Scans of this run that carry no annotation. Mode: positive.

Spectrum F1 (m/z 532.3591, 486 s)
m/z: 532.3577,89.0574,188.1058,177.1113,530.3749,521.8795,521.3657,530.3406,133.0839,336.2593
Height: 1.00,0.04,0.02,0.02,0.02,0.01,0.01,0.01,0.01,0.01

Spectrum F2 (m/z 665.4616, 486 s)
m/z: 665.4615,663.4783,663.4466,409.2152,311.2966,477.3547,662.4203,455.3857,662.9379,184.0762
Height: 1.00,0.11,0.08,0.06,0.06,0.04,0.03,0.03,0.03,0.02

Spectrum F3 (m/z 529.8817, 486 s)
m/z: 527.3904,395.2283,521.3718,395.7337,133.0849,521.8697,188.0999,177.1087,254.1462,199.1354
Height: 1.00,0.40,0.27,0.23,0.22,0.21,0.20,0.13,0.13,0.12

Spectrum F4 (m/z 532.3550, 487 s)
m/z: 532.3588,529.4033,530.3494,522.8708,186.1143,188.1037,529.8488,179.1829,521.3577,343.3298
Height: 1.00,0.06,0.05,0.04,0.03,0.03,0.03,0.03,0.03,0.02

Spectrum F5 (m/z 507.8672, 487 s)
m/z: 166.0894,133.0826,467.3498,373.2068,89.0579,499.3500,468.3511,481.2703,373.7061,298.1705
Height: 1.00,0.97,0.89,0.73,0.70,0.61,0.56,0.51,0.50,0.50

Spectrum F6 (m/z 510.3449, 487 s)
m/z: 510.3461,467.3489,499.3497,188.1006,499.8549,508.3719,373.2113,89.0577,133.0853,83.0887
Height: 1.00,0.03,0.02,0.02,0.02,0.02,0.02,0.02,0.02,0.01

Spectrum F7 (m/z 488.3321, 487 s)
m/z: 488.3320,89.0575,133.0855,477.3371,457.8518,477.8418,465.8037,221.1292,415.2593,454.7687
Height: 1.00,0.03,0.03,0.02,0.02,0.02,0.02,0.02,0.02,0.02

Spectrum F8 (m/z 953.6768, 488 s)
m/z: 953.6774,951.6183,949.7216,950.7211,949.6032,950.6031,309.2858,950.6377,952.0970,950.1064
Height: 1.00,0.04,0.03,0.02,0.02,0.02,0.01,0.01,0.01,0.01

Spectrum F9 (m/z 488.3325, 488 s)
m/z: 488.3316,144.0759,351.2011,233.1139,232.1308,188.1027,477.3334,485.7986,486.3714,177.1148
Height: 1.00,0.02,0.02,0.02,0.02,0.02,0.01,0.01,0.01,0.01

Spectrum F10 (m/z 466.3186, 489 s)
m/z: 466.3174,177.1153,150.0643,168.1052,102.0676,393.2822,155.0940,121.0660,186.1089,89.0580
Height: 1.00,0.06,0.05,0.05,0.04,0.04,0.04,0.04,0.04,0.04

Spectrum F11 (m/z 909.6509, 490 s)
m/z: 909.6516,905.6100,907.6008,906.5806,907.5576,908.0869,309.2787,906.0734,906.5127,283.2573
Height: 1.00,0.06,0.04,0.04,0.04,0.03,0.03,0.03,0.02,0.02

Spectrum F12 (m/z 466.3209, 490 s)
m/z: 466.3163,463.3667,283.1162,329.1831,144.0745,245.1682,257.9221,388.2804,189.0848,273.0294
Height: 1.00,0.16,0.13,0.11,0.10,0.10,0.09,0.09,0.09,0.09

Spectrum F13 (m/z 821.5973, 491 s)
m/z: 821.5974,819.5227,184.0761,820.0291,819.0297,818.5206,817.9958,818.6301,817.5624,817.6510
Height: 1.00,0.05,0.03,0.02,0.02,0.02,0.02,0.02,0.01,0.01

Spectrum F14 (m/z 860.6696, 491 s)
m/z: 857.5532,856.5809,860.6698,858.5596,856.5253,857.0563,859.0603,858.6013,215.1271,309.2792
Height: 1.00,0.96,0.83,0.50,0.47,0.45,0.41,0.38,0.34,0.33

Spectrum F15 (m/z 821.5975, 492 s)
m/z: 821.5967,819.5347,820.0282,184.0729,817.6325,818.5185,819.0141,818.5787,309.2814,817.5239
Height: 1.00,0.04,0.02,0.02,0.02,0.02,0.01,0.01,0.01,0.01

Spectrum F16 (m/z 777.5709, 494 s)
m/z: 777.5712,775.5026,775.9963,774.5011,773.9900,309.2804,773.4847,773.6058,774.5526,774.9752
Height: 1.00,0.06,0.05,0.04,0.03,0.03,0.02,0.02,0.02,0.01

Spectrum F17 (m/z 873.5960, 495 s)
m/z: 873.5942,870.5549,871.6110,872.0469,871.5635,871.0336,869.5714,309.2816,869.5374,870.0480
Height: 1.00,0.26,0.24,0.24,0.22,0.18,0.14,0.14,0.12,0.09

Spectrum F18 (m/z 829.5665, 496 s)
m/z: 829.5667,184.0718,827.5653,826.5499,827.7000,827.0186,826.0222,825.5096,309.2865,825.5920
Height: 1.00,0.18,0.08,0.07,0.06,0.06,0.06,0.06,0.04,0.04

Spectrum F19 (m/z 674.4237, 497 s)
m/z: 674.4225,671.4711,672.4547,227.1977,671.4164,215.1289,671.9460,339.3301,331.3030,489.3788
Height: 1.00,0.22,0.17,0.16,0.10,0.09,0.09,0.08,0.05,0.05

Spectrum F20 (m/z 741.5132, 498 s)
m/z: 741.5138,739.4650,738.9693,738.4687,309.2784,737.9661,739.9677,263.2353,739.9318,310.2847
Height: 1.00,0.06,0.04,0.03,0.03,0.02,0.02,0.01,0.01,0.01

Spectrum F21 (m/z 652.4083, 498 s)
m/z: 652.4082,227.1989,649.9334,650.4284,649.4725,399.2384,311.2936,650.4767,649.4290,483.3667
Height: 1.00,0.14,0.12,0.12,0.08,0.07,0.07,0.06,0.05,0.05

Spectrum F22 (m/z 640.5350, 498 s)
m/z: 640.5386,637.4596,638.4501,638.4296,623.4994,637.4057,638.9170,227.1964,283.2640,624.5231
Height: 1.00,0.94,0.68,0.65,0.32,0.31,0.31,0.24,0.21,0.18

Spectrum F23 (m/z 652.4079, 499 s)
m/z: 652.4113,227.2006,650.4437,228.2079,649.4352,283.2609,649.9071,399.2358,637.4667,649.9565
Height: 1.00,0.19,0.07,0.07,0.06,0.06,0.06,0.05,0.04,0.04

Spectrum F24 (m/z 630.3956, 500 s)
m/z: 630.3954,227.2015,627.4181,628.4059,628.4417,627.9213,228.2063,627.4848,309.2802,339.3255
Height: 1.00,0.18,0.09,0.06,0.06,0.06,0.05,0.05,0.04,0.04

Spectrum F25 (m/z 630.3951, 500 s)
m/z: 630.3931,227.2007,628.4158,627.9136,628.4658,627.4766,283.2619,228.2016,627.4261,107.0831
Height: 1.00,0.23,0.11,0.09,0.06,0.05,0.05,0.04,0.04,0.03

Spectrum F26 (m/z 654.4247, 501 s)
m/z: 654.4266,651.9460,227.2033,652.9121,652.4258,651.4363,423.3630,339.3246,311.2954,483.3638
Height: 1.00,0.17,0.16,0.14,0.11,0.09,0.07,0.04,0.04,0.04

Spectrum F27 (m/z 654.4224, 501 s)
m/z: 654.4236,227.2025,651.4514,652.4623,309.2735,107.0847,228.2000,399.2329,650.9056,651.9496
Height: 1.00,0.15,0.13,0.12,0.06,0.04,0.04,0.04,0.04,0.04

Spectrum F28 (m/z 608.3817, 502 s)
m/z: 608.3831,227.2017,606.4005,228.2037,605.3941,605.4722,606.4406,313.2717,423.3593,271.1650
Height: 1.00,0.25,0.09,0.06,0.06,0.05,0.04,0.04,0.03,0.03

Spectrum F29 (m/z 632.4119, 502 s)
m/z: 632.4100,227.2013,630.4356,629.9330,630.3951,309.2837,228.2050,629.4324,629.4049,125.0952
Height: 1.00,0.19,0.11,0.08,0.07,0.04,0.04,0.03,0.03,0.02

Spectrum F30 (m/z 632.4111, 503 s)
m/z: 632.4080,227.2007,630.4371,629.4193,629.9376,630.9002,629.4632,630.4976,615.5024,228.2018
Height: 1.00,0.12,0.09,0.06,0.04,0.04,0.03,0.03,0.02,0.02

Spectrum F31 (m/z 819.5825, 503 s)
m/z: 819.5796,184.0719,817.5316,815.5654,816.5323,816.5130,816.0556,815.6923,817.0309,816.6404
Height: 1.00,0.12,0.09,0.09,0.07,0.07,0.05,0.05,0.05,0.04

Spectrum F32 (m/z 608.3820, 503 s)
m/z: 608.3835,227.2002,183.1731,605.4257,228.2045,606.3952,605.8795,135.1157,411.3635,606.4509
Height: 1.00,0.67,0.15,0.15,0.10,0.09,0.09,0.08,0.08,0.08

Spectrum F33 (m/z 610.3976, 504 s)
m/z: 610.4001,227.1986,608.4064,608.8886,607.9133,411.3643,607.4527,228.2056,607.4065,323.2190
Height: 1.00,0.13,0.09,0.06,0.04,0.03,0.03,0.02,0.01,0.01

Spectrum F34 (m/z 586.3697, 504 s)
m/z: 586.3702,227.1994,583.8949,583.3957,584.4189,558.0140,311.2930,133.0839,290.9295,89.0560
Height: 1.00,0.18,0.06,0.04,0.04,0.03,0.03,0.02,0.02,0.02

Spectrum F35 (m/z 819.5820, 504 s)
m/z: 819.5856,816.0598,817.5172,184.0758,815.5706,816.5596,816.5300,817.0483,818.0121,309.2782
Height: 1.00,0.21,0.20,0.19,0.16,0.12,0.12,0.12,0.11,0.10

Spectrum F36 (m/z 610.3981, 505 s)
m/z: 610.3977,227.2004,607.9230,608.4224,608.8714,607.4521,411.3607,311.2866,279.6898,203.1876
Height: 1.00,0.12,0.08,0.05,0.03,0.02,0.01,0.01,0.01,0.01

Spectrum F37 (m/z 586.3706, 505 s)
m/z: 586.3729,227.2026,584.4050,583.4360,583.8725,133.0880,558.0193,584.4581,351.9542,584.4978
Height: 1.00,0.22,0.15,0.11,0.10,0.10,0.08,0.08,0.08,0.08

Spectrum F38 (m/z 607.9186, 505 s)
m/z: 607.9258,227.2021,605.4050,604.9036,605.3653,139.1096,605.8964,309.2647,604.3910,423.3654
Height: 1.00,0.94,0.57,0.30,0.21,0.20,0.19,0.18,0.17,0.16

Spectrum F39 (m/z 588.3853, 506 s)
m/z: 588.3846,227.2010,586.3696,586.8738,586.0530,585.4207,585.8978,585.3803,558.0102,228.2024
Height: 1.00,0.09,0.08,0.06,0.05,0.03,0.02,0.02,0.02,0.02

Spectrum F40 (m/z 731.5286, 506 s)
m/z: 731.5290,729.5109,728.4582,728.9679,729.9449,309.2742,729.9717,419.2316,283.2498,711.5503
Height: 1.00,0.05,0.03,0.03,0.01,0.01,0.01,0.01,0.01,0.01

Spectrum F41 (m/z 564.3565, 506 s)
m/z: 564.3586,562.5615,227.2018,282.2751,281.2980,561.4049,177.1158,228.2043,562.4351,283.2795
Height: 1.00,0.34,0.31,0.21,0.19,0.09,0.08,0.07,0.06,0.06

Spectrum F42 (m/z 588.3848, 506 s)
m/z: 588.3856,227.2003,585.9063,586.4030,586.0423,228.2024,585.3976,558.0164,427.3577,551.3838
Height: 1.00,0.12,0.05,0.04,0.02,0.01,0.01,0.01,0.01,0.01

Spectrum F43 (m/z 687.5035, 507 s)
m/z: 687.5022,685.4873,685.4492,684.4747,684.9318,684.9680,309.2760,311.2868,340.3331,355.0737
Height: 1.00,0.05,0.04,0.03,0.02,0.02,0.01,0.01,0.01,0.01

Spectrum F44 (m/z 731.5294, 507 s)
m/z: 731.5297,729.5226,729.4700,309.2835,728.9785,283.2610,419.2381,340.3239,728.4343,282.2854
Height: 1.00,0.10,0.07,0.05,0.05,0.03,0.03,0.03,0.03,0.03

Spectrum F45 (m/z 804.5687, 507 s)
m/z: 801.5678,802.5142,802.5704,117.0885,215.1476,184.0716,803.0308,802.0110,233.1765,801.0034
Height: 1.00,0.51,0.39,0.36,0.28,0.28,0.27,0.26,0.25,0.25

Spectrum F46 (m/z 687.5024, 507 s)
m/z: 687.5028,685.4896,684.4474,685.4355,309.2770,684.9593,411.3560,685.9303,283.2586,685.9670
Height: 1.00,0.07,0.02,0.02,0.01,0.01,0.01,0.01,0.01,0.01

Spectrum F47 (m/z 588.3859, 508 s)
m/z: 588.3849,227.2038,586.0447,585.4069,586.3700,558.0196,282.2818,318.8064,585.9001,355.2601
Height: 1.00,0.11,0.10,0.05,0.05,0.04,0.03,0.03,0.03,0.02

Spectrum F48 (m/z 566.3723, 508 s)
m/z: 566.3722,563.5704,227.2022,564.8596,564.3719,283.2809,563.4261,564.5787,281.2962,175.1030
Height: 1.00,0.06,0.06,0.03,0.03,0.02,0.02,0.02,0.02,0.02

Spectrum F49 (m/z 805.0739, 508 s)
m/z: 801.5746,184.0733,803.5352,802.5638,175.1321,802.0266,117.0887,801.6917,186.1224,803.0261
Height: 1.00,0.65,0.56,0.50,0.48,0.46,0.41,0.30,0.29,0.27

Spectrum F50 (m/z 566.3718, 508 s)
m/z: 566.3723,227.2032,564.3584,563.5672,563.8851,423.3668,563.4070,228.2042,564.5699,563.3629
Height: 1.00,0.08,0.03,0.03,0.03,0.01,0.01,0.01,0.01,0.01

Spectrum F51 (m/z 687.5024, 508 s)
m/z: 687.5033,685.4318,684.4799,685.9398,685.4703,685.4937,124.0776,239.1668,429.3345,667.7509
Height: 1.00,0.10,0.09,0.08,0.08,0.07,0.05,0.05,0.05,0.05

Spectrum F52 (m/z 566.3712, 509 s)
m/z: 566.3707,563.5746,227.1967,295.1892,564.5681,411.3608,563.9012,423.3623,563.3877,564.3591
Height: 1.00,0.08,0.03,0.03,0.03,0.02,0.02,0.02,0.02,0.02

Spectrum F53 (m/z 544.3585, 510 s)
m/z: 544.3599,227.2044,541.3704,537.8726,542.3386,99.1161,542.3819,139.1483,290.1689,488.2908
Height: 1.00,0.16,0.03,0.03,0.03,0.02,0.02,0.02,0.02,0.02

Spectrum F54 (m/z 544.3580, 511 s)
m/z: 544.3594,227.1996,541.3418,541.4447,542.3881,143.0697,355.2005,228.2072,303.2173,541.4080
Height: 1.00,0.06,0.03,0.03,0.03,0.03,0.02,0.02,0.02,0.02

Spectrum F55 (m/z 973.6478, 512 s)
m/z: 973.6472,971.6992,227.1988,972.0942,228.2000,970.6156,969.7098,971.0977,970.5580,969.6201
Height: 1.00,0.06,0.04,0.03,0.03,0.03,0.03,0.02,0.02,0.02

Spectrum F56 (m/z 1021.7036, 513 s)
m/z: 1021.7050,227.2012,1017.7488,1017.6706,228.2064,821.5328,1018.1345,1018.7597,1019.6841,1018.6729
Height: 1.00,0.05,0.03,0.02,0.02,0.01,0.01,0.01,0.01,0.01

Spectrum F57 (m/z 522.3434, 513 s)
m/z: 522.3463,519.3905,85.0114,124.0832,283.2934,154.0739,317.2303,258.1960,169.0853,282.1239
Height: 1.00,0.09,0.07,0.06,0.06,0.06,0.06,0.06,0.06,0.05

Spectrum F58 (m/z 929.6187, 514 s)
m/z: 929.6193,927.6740,927.5928,928.0847,925.6613,926.6146,227.2012,926.0850,844.5900,925.4688
Height: 1.00,0.09,0.06,0.05,0.05,0.05,0.03,0.03,0.02,0.02

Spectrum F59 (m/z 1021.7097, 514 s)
m/z: 1021.7074,227.2027,1018.7061,1018.6408,1017.6725,1019.6667,1017.7453,1019.1605,228.2032,365.2713
Height: 1.00,0.07,0.06,0.05,0.05,0.05,0.05,0.04,0.03,0.03

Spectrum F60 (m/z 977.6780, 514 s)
m/z: 977.6788,227.2014,973.7330,228.2047,975.6395,974.7099,974.6331,975.7271,777.4963,974.0938
Height: 1.00,0.03,0.03,0.02,0.02,0.01,0.01,0.01,0.01,0.01

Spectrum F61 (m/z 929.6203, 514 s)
m/z: 929.6216,927.6735,927.6402,925.6467,227.1988,927.0894,926.6637,309.2797,926.6188,311.2935
Height: 1.00,0.15,0.11,0.08,0.05,0.05,0.05,0.04,0.04,0.04

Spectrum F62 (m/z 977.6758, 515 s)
m/z: 977.6781,227.2016,973.7228,975.6480,777.4948,974.7121,973.6175,976.1150,974.6272,975.1954
Height: 1.00,0.04,0.04,0.02,0.02,0.02,0.01,0.01,0.01,0.01

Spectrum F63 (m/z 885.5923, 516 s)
m/z: 885.5902,883.6448,883.5681,309.2785,884.0873,882.5620,685.4095,881.6136,803.0306,881.5266
Height: 1.00,0.16,0.10,0.07,0.06,0.06,0.06,0.06,0.05,0.05

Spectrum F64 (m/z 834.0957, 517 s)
m/z: 831.5435,830.5286,215.1426,832.0437,311.2995,832.5351,186.1270,175.1321,117.0898,233.1749
Height: 1.00,0.77,0.71,0.68,0.66,0.62,0.59,0.52,0.50,0.41

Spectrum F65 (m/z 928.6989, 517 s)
m/z: 227.1998,928.6978,925.6583,926.6779,733.4690,228.2074,927.0844,926.5992,924.5832,844.5882
Height: 1.00,0.31,0.16,0.10,0.09,0.09,0.09,0.08,0.07,0.07

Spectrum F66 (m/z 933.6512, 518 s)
m/z: 933.6505,929.6967,931.6605,227.1994,929.5954,930.6776,929.6413,930.6022,931.5917,932.1048
Height: 1.00,0.03,0.03,0.02,0.02,0.02,0.02,0.01,0.01,0.01

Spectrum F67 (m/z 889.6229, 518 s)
m/z: 889.6246,886.5848,887.5554,689.4548,885.6600,886.0612,885.6043,885.5618,888.0834,888.0558
Height: 1.00,0.07,0.07,0.05,0.04,0.04,0.04,0.04,0.04,0.04

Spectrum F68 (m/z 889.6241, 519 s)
m/z: 889.6246,227.2008,887.5532,888.0832,886.5775,885.6208,689.4402,886.0592,887.6488,228.2045
Height: 1.00,0.03,0.02,0.02,0.01,0.01,0.01,0.01,0.01,0.01

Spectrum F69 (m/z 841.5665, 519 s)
m/z: 841.5643,839.5343,839.5892,838.5273,840.0245,184.0812,837.5685,838.6029,839.0496,309.2816
Height: 1.00,0.48,0.43,0.28,0.26,0.26,0.23,0.18,0.17,0.15

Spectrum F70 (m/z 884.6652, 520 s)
m/z: 227.2000,884.6707,881.6243,881.5652,881.0610,309.2808,882.5721,880.5801,883.0673,882.0854
Height: 1.00,0.56,0.20,0.18,0.16,0.15,0.15,0.14,0.13,0.11

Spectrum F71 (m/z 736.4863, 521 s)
m/z: 736.4899,733.9780,733.4819,733.5303,734.5256,307.2697,734.4766,311.2897,309.2817,141.1722
Height: 1.00,0.22,0.18,0.17,0.14,0.13,0.11,0.11,0.10,0.09

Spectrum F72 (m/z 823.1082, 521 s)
m/z: 227.2015,117.0895,309.2792,821.5316,262.1953,175.1350,233.1738,819.5376,820.5988,184.0735
Height: 1.00,0.59,0.53,0.53,0.49,0.49,0.48,0.36,0.32,0.29

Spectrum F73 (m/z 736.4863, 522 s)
m/z: 736.4825,733.4887,734.4738,734.5540,307.2660,733.9763,310.2843,371.2446,261.2313,121.1017
Height: 1.00,0.23,0.17,0.15,0.13,0.11,0.09,0.09,0.08,0.08

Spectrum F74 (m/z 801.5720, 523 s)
m/z: 801.5699,799.5276,798.0174,184.0734,798.5286,797.5155,307.2639,799.0200,797.5702,283.2599
Height: 1.00,0.08,0.05,0.04,0.04,0.04,0.04,0.04,0.04,0.03

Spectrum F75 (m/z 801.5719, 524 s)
m/z: 801.5707,799.5428,309.2744,184.0714,797.5389,798.5089,601.3875,800.0317,797.6356,133.0856
Height: 1.00,0.02,0.02,0.02,0.02,0.02,0.02,0.02,0.02,0.02

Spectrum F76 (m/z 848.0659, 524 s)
m/z: 845.5936,845.0824,846.5436,844.5741,848.0576,307.2650,846.0719,143.0830,768.5216,844.0665
Height: 1.00,0.31,0.29,0.26,0.25,0.09,0.09,0.06,0.06,0.06

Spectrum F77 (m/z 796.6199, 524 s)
m/z: 227.2021,796.6140,228.2031,793.5510,794.5485,795.0186,601.3861,793.0045,794.4423,794.0334
Height: 1.00,0.44,0.25,0.24,0.16,0.15,0.14,0.14,0.14,0.13

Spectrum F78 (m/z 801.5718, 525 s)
m/z: 801.5710,227.1984,798.5179,797.6071,799.5513,799.0171,798.6264,309.2792,799.6107,798.0267
Height: 1.00,0.02,0.02,0.02,0.02,0.02,0.02,0.01,0.01,0.01

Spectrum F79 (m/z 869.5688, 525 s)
m/z: 869.5742,867.5516,865.5676,309.2804,868.0540,866.5828,307.2608,866.0785,867.0526,865.6142
Height: 1.00,0.72,0.46,0.34,0.33,0.30,0.26,0.26,0.23,0.22

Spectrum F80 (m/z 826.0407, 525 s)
m/z: 826.0495,184.0748,824.5377,822.5460,823.5282,133.0894,283.2589,824.0355,307.2612,823.6116
Height: 1.00,0.69,0.68,0.55,0.49,0.37,0.28,0.28,0.23,0.21

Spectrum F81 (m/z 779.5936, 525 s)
m/z: 227.2009,309.2763,777.5864,776.5911,777.5134,775.5031,779.5955,228.2052,776.5052,777.0107
Height: 1.00,0.42,0.31,0.30,0.29,0.27,0.22,0.19,0.18,0.15

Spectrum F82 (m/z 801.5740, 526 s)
m/z: 801.5712,799.5205,798.5294,184.0676,797.5034,309.2809,89.0591,797.6124,799.9986,798.6130
Height: 1.00,0.07,0.05,0.05,0.04,0.04,0.04,0.03,0.03,0.03

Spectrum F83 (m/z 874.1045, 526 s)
m/z: 874.1046,870.5704,870.0693,872.5998,871.6220,871.0859,309.2802,872.0898,869.5573,307.2599
Height: 1.00,0.48,0.45,0.34,0.34,0.23,0.17,0.13,0.11,0.09

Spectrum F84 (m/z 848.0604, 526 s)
m/z: 848.0563,845.5810,845.0674,844.5641,846.0433,309.2839,307.2635,310.2770,175.1358,233.1735
Height: 1.00,0.85,0.69,0.43,0.38,0.33,0.29,0.21,0.20,0.18

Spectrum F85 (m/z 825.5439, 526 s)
m/z: 825.5426,823.5361,184.0714,824.0316,309.2795,307.2624,822.0429,821.5563,311.2950,822.6151
Height: 1.00,0.71,0.55,0.49,0.28,0.24,0.22,0.19,0.18,0.14

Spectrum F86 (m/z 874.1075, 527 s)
m/z: 874.1069,870.0765,870.5772,872.5917,871.0806,871.6262,871.5851,309.2772,184.0735,872.0682
Height: 1.00,0.26,0.21,0.19,0.17,0.14,0.14,0.09,0.08,0.08

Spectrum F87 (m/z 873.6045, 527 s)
m/z: 873.6041,870.0712,869.5676,870.5715,871.6235,871.0682,869.6447,283.2603,872.0491,309.2886
Height: 1.00,0.37,0.32,0.31,0.18,0.09,0.07,0.06,0.06,0.05

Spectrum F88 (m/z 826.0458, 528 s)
m/z: 826.0441,823.5268,824.5331,824.0375,184.0752,822.5218,307.2602,823.0358,309.2824,822.0203
Height: 1.00,0.43,0.42,0.38,0.28,0.20,0.19,0.14,0.13,0.11

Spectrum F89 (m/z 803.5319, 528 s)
m/z: 803.5367,801.5598,802.0192,800.5091,799.5222,800.0167,309.2774,801.0059,184.0762,801.0471
Height: 1.00,0.53,0.22,0.19,0.17,0.15,0.15,0.13,0.12,0.11

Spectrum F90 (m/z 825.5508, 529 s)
m/z: 825.5432,824.0364,823.5701,823.5366,184.0697,822.5334,309.2754,822.0222,821.5411,822.0671
Height: 1.00,0.30,0.28,0.24,0.20,0.20,0.16,0.13,0.12,0.10

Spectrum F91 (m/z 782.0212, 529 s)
m/z: 782.0181,779.5034,780.5034,780.0023,309.2748,778.9821,307.2679,283.2647,89.0593,311.2920
Height: 1.00,0.46,0.35,0.35,0.15,0.14,0.13,0.10,0.08,0.08

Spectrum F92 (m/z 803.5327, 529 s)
m/z: 803.5317,801.5642,802.0197,307.2663,800.5296,801.0387,184.0733,800.0071,310.2785,309.2781
Height: 1.00,0.28,0.24,0.23,0.19,0.18,0.18,0.15,0.12,0.11

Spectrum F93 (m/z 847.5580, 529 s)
m/z: 847.5566,309.2807,845.6003,845.5598,844.5590,846.0305,845.0601,844.0474,184.0768,204.1558
Height: 1.00,0.20,0.19,0.15,0.14,0.13,0.12,0.12,0.07,0.07

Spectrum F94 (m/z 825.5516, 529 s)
m/z: 825.5461,309.2779,823.5406,822.0271,822.5413,184.0733,824.0417,307.2700,215.1248,821.5682
Height: 1.00,0.21,0.19,0.15,0.14,0.14,0.09,0.09,0.07,0.07

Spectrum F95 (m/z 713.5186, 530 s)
m/z: 713.5168,307.2629,710.4547,283.2635,89.0606,711.4731,277.2166,711.5712,309.2704,513.3450
Height: 1.00,0.07,0.07,0.06,0.04,0.04,0.04,0.03,0.03,0.02

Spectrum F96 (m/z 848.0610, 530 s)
m/z: 848.0609,846.5482,309.2769,175.1365,845.5820,844.5852,117.0901,844.5296,846.0347,845.0588
Height: 1.00,0.37,0.20,0.18,0.15,0.12,0.12,0.11,0.10,0.10

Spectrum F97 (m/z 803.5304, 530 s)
m/z: 803.5295,801.5620,309.2809,801.5261,802.0262,307.2592,133.0833,800.0250,801.0624,800.5300
Height: 1.00,0.20,0.19,0.16,0.12,0.10,0.08,0.07,0.07,0.07

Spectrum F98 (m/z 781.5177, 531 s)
m/z: 781.5199,779.5151,780.0079,309.2774,307.2621,779.0433,777.5617,778.5277,778.8273,311.2959
Height: 1.00,0.34,0.22,0.21,0.14,0.13,0.11,0.08,0.08,0.08

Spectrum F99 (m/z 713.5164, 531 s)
m/z: 713.5175,711.4821,307.2568,710.5009,283.2600,309.2793,710.9947,711.3667,133.0850,710.4559
Height: 1.00,0.10,0.09,0.08,0.07,0.07,0.05,0.05,0.05,0.04

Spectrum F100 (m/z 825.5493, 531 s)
m/z: 825.5467,309.2779,184.0728,823.0519,823.5829,821.5209,823.5417,824.0471,822.5923,822.0193
Height: 1.00,0.23,0.15,0.13,0.11,0.10,0.10,0.09,0.08,0.08

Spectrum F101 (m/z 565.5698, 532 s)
m/z: 565.5673,310.3085,282.2814,562.5660,281.2953,299.3053,563.5707,283.2842,327.3341,311.3152
Height: 1.00,0.50,0.42,0.32,0.25,0.17,0.14,0.12,0.12,0.10

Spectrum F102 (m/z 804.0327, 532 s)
m/z: 804.0333,802.5234,801.5643,801.5238,309.2813,307.2623,802.0120,800.5728,783.5430,283.2679
Height: 1.00,0.32,0.22,0.18,0.17,0.16,0.10,0.07,0.07,0.06

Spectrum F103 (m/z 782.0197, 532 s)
m/z: 782.0195,780.5078,309.2778,779.9990,307.2589,779.5096,779.5733,778.0161,283.2633,779.0203
Height: 1.00,0.29,0.27,0.13,0.12,0.08,0.07,0.07,0.06,0.05

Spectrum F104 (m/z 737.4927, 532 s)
m/z: 737.4916,735.4827,735.9778,262.2539,309.2786,133.0869,734.5090,263.2298,299.0607,264.2387
Height: 1.00,0.44,0.30,0.24,0.19,0.10,0.09,0.08,0.07,0.07

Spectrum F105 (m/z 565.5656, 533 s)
m/z: 565.5683,310.3098,282.2786,562.5676,299.3056,281.2958,311.3163,327.3381,309.3260,563.5692
Height: 1.00,0.54,0.52,0.33,0.16,0.16,0.15,0.15,0.15,0.12

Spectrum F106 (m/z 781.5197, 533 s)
m/z: 781.5196,309.2826,779.5066,778.5048,307.2628,762.0173,184.0794,779.5751,779.0385,777.5007
Height: 1.00,0.18,0.09,0.06,0.06,0.05,0.05,0.04,0.03,0.03

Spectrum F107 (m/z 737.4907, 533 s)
m/z: 737.4920,735.4818,309.2807,307.2617,735.9796,733.9942,734.5058,310.2852,724.5878,735.0026
Height: 1.00,0.30,0.22,0.15,0.12,0.09,0.09,0.08,0.07,0.06

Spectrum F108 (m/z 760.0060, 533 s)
m/z: 760.0078,309.2808,758.4915,757.4997,310.2800,307.2628,757.9916,756.4954,757.4588,501.2817
Height: 1.00,0.30,0.27,0.24,0.11,0.11,0.10,0.10,0.08,0.07

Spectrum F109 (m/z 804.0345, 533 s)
m/z: 804.0366,802.5295,801.5631,309.2819,307.2638,802.0090,800.5436,184.0717,724.9846,802.0566
Height: 1.00,0.36,0.21,0.20,0.10,0.10,0.09,0.09,0.07,0.06

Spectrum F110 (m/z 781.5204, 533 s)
m/z: 781.5169,309.2789,779.4948,307.2635,778.0215,779.9995,323.2600,310.2810,779.5662,778.5452
Height: 1.00,0.21,0.08,0.07,0.06,0.04,0.04,0.04,0.04,0.03

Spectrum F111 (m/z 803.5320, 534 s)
m/z: 803.5319,801.5542,307.2652,309.2769,801.0597,799.5253,802.0195,801.6133,184.0735,800.0151
Height: 1.00,0.12,0.10,0.10,0.08,0.06,0.05,0.05,0.04,0.04

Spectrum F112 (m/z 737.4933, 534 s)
m/z: 737.4962,309.2749,735.4922,735.9882,310.2881,735.0179,307.2595,733.9841,734.5179,717.4985
Height: 1.00,0.21,0.15,0.10,0.09,0.09,0.07,0.06,0.06,0.05

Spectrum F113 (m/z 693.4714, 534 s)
m/z: 693.4665,691.4494,691.9464,309.2729,690.9505,127.1151,307.2634,265.2625,666.3995,690.5021
Height: 1.00,0.38,0.27,0.15,0.12,0.08,0.08,0.08,0.07,0.07

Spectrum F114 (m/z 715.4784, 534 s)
m/z: 715.4808,713.9633,309.2759,307.2683,713.4677,713.5445,712.9947,283.2655,713.8404,704.5064
Height: 1.00,0.12,0.11,0.11,0.11,0.07,0.06,0.05,0.05,0.04

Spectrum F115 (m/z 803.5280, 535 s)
m/z: 803.5292,309.2784,801.5545,800.5636,801.5167,800.0519,184.0734,323.2636,799.6310,283.2657
Height: 1.00,0.20,0.11,0.09,0.08,0.07,0.06,0.06,0.05,0.05

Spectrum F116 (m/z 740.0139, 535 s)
m/z: 737.4922,737.9944,738.4978,736.9853,309.2769,307.2622,736.4907,283.2626,310.2826,263.2403
Height: 1.00,0.98,0.40,0.18,0.17,0.12,0.11,0.05,0.04,0.04

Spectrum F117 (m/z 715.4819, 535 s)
m/z: 715.4793,309.2780,713.4822,713.9563,307.2671,711.9845,713.0078,712.5055,325.2732,323.2578
Height: 1.00,0.17,0.15,0.12,0.08,0.06,0.05,0.04,0.04,0.04

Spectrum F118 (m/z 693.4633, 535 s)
m/z: 693.4633,691.4487,307.2656,309.2810,691.9457,691.4924,690.9642,690.4429,283.2596,690.5259
Height: 1.00,0.37,0.20,0.20,0.20,0.15,0.11,0.11,0.11,0.09
